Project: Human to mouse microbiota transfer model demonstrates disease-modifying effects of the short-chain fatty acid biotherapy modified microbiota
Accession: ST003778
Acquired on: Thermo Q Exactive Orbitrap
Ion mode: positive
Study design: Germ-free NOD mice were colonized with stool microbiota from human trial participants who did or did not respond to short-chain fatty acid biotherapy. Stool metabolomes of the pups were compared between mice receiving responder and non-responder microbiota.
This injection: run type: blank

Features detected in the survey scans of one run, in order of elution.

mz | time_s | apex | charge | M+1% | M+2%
173.1290 | 637 | 1.1e5 | - | - | -
158.1181 | 637 | 1.0e5 | - | - | -
139.0988 | 638 | 2.3e5 | - | - | -
100.1122 | 638 | 2.1e5 | - | - | -
128.9358 | 638 | 2.0e5 | - | - | -
234.1854 | 638 | 1.5e5 | - | - | -
192.1147 | 638 | 1.5e5 | - | - | -
168.0659 | 638 | 1.4e5 | - | - | -
192.1684 | 638 | 1.0e5 | - | - | -
139.1416 | 638 | 1.0e5 | - | - | -
200.0926 | 638 | 9.5e4 | - | - | -
211.0951 | 638 | 9.4e4 | - | - | -
348.2574 | 638 | 9.3e4 | - | - | -
682.5200 | 638 | 1.1e5 | - | - | -
171.1209 | 638 | 1.0e5 | - | - | -
142.1227 | 638 | 9.6e4 | - | - | -
221.1202 | 639 | 4.0e5 | - | - | -
472.3787 | 639 | 1.3e5 | - | - | -
456.3524 | 639 | 1.3e5 | - | - | -
105.0425 | 639 | 1.0e5 | - | - | -
340.3030 | 640 | 2.8e5 | - | - | -
266.1242 | 640 | 1.2e5 | - | - | -
157.1702 | 640 | 9.1e4 | - | - | -
210.1241 | 641 | 1.0e5 | - | - | -
760.7932 | 641 | 9.1e4 | - | - | -
133.0650 | 642 | 3.8e5 | - | - | -
222.0654 | 642 | 1.9e5 | - | - | -
212.1764 | 642 | 1.7e5 | - | - | -
340.2045 | 642 | 1.3e5 | - | - | -
137.0460 | 642 | 1.3e5 | - | - | -
284.1666 | 642 | 1.2e5 | - | - | -
679.5727 | 642 | 1.1e5 | - | - | -
185.1290 | 642 | 1.0e5 | - | - | -
696.8199 | 642 | 9.8e4 | - | - | -
224.0919 | 642 | 9.4e4 | - | - | -
187.1447 | 642 | 8.9e4 | - | - | -
698.7926 | 643 | 1.3e5 | - | - | -
365.2069 | 643 | 1.2e5 | - | - | -
188.0922 | 643 | 8.8e4 | - | - | -
780.8020 | 644 | 1.4e5 | - | - | -
